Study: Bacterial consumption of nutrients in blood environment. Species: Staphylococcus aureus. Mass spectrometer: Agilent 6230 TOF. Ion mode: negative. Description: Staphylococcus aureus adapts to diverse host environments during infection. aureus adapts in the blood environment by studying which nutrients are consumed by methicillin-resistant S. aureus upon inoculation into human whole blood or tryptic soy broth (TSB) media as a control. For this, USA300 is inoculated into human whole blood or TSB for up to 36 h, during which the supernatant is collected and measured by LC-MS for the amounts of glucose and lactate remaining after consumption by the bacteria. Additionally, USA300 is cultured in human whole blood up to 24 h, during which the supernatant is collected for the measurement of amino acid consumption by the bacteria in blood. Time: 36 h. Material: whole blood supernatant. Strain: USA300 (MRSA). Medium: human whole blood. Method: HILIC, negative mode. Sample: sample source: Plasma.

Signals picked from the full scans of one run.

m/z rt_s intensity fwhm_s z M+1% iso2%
482.865 890 6.7e3 25 - - -
90.146 891 1.4e4 14 - - -
258.922 891 9.6e3 15 - - -
1038.000 891 7.9e3 5 - - -
366.917 891 7.1e3 28 - - -
240.933 892 8.1e3 18 - - -
278.923 893 6.3e3 40 - - -
221.954 893 6.3e3 56 - - -
376.904 894 7.2e3 10 - - -
248.038 894 6.9e3 93 - - -
656.881 894 6.6e3 151 - - -
175.966 896 7.4e3 5 - - -
344.989 897 7.6e3 16 - - -
195.934 897 6.5e3 19 - - -
306.927 898 8.8e3 13 - - -
1021.638 899 1.3e4 8 - - -
400.900 899 6.3e3 17 - - -
171.064 901 7.8e3 238 - - -
400.901 902 7.5e3 46 - - -
175.970 902 7.4e3 5 - - -
456.858 902 6.4e3 17 - - -
232.926 903 1.5e4 14 - - -
111.878 905 1.3e4 8 - - -
398.904 905 6.4e3 12 - - -
442.895 905 6.4e3 13 - - -
182.030 906 2.8e4 161 - - -
365.926 906 6.3e3 37 - - -
196.947 907 1.1e4 21 - - -
959.994 908 7.0e3 94 - - -
358.913 908 6.4e3 26 - - -
209.967 911 1.8e4 40 - - -
153.973 911 1.8e4 159 - - -
284.933 911 9.0e3 17 - - -
231.954 911 7.8e3 42 - - -
205.959 911 6.3e3 9 - - -
116.955 912 6.4e3 42 - - -
438.873 913 6.4e3 9 - - -
217.018 916 8.7e3 27 - - -
240.934 916 7.9e3 19 - - -
326.908 916 7.1e3 16 - - -
258.925 917 7.6e3 27 - - -
294.889 917 6.9e3 10 - - -
1038.006 919 1.0e4 9 - - -
196.948 920 1.2e4 12 - - -
446.891 920 6.5e3 11 - - -
222.947 921 7.7e3 9 - - -
438.879 921 6.5e3 6 - - -
234.913 921 6.5e3 92 - - -
111.876 922 1.2e4 14 - - -
524.838 922 6.3e3 19 - - -
274.950 923 1.7e4 8 - - -
175.967 924 7.4e3 22 - - -
522.837 924 6.4e3 11 - - -
249.962 926 3.6e4 197 - - -
262.927 926 6.6e3 41 - - -
212.960 927 1.4e4 24 - - -
236.949 928 6.9e3 15 - - -
250.961 929 1.1e4 46 - - -
472.876 929 6.5e3 9 - - -
428.894 930 7.1e3 7 - - -
318.928 931 7.0e3 53 - - -
482.859 932 6.8e3 8 - - -
326.910 932 6.4e3 21 - - -
172.945 933 3.2e4 159 - - -
111.880 933 1.1e4 6 - - -
250.959 933 1.0e4 13 - - -
440.882 933 1.0e4 12 - - -
206.962 933 7.0e3 10 - - -
484.873 934 7.0e3 10 - - -
396.906 934 6.6e3 15 - - -
340.918 934 6.4e3 18 - - -
362.880 935 1.1e4 14 - - -
113.631 935 7.7e3 8 - - -
318.934 935 7.5e3 11 - - -
319.896 935 6.5e3 10 - - -
544.834 935 6.4e3 75 - - -
284.935 936 9.7e3 11 - - -
190.931 936 9.0e3 87 - - -
252.934 936 6.5e3 4 - - -
310.929 937 2.6e4 254 - - -
90.146 937 1.3e4 15 - - -
414.886 937 9.5e3 171 - - -
240.930 937 9.1e3 17 - - -
175.964 937 8.8e3 28 - - -
231.955 937 8.7e3 107 - - -
398.904 937 7.8e3 20 - - -
294.892 937 7.0e3 13 - - -
209.963 938 2.0e4 16 - - -
306.930 938 1.0e4 91 - - -
508.857 938 7.2e3 58 - - -
500.850 938 6.9e3 16 - - -
324.918 939 7.1e3 44 - - -
476.857 939 6.3e3 50 - - -
440.879 941 9.1e3 6 - - -
468.867 941 6.4e3 29 - - -
258.922 942 1.1e4 65 - - -
211.960 942 1.0e4 11 - - -
262.928 942 9.4e3 11 - - -
360.904 942 7.9e3 10 - - -
566.855 945 9.0e3 8 - - -
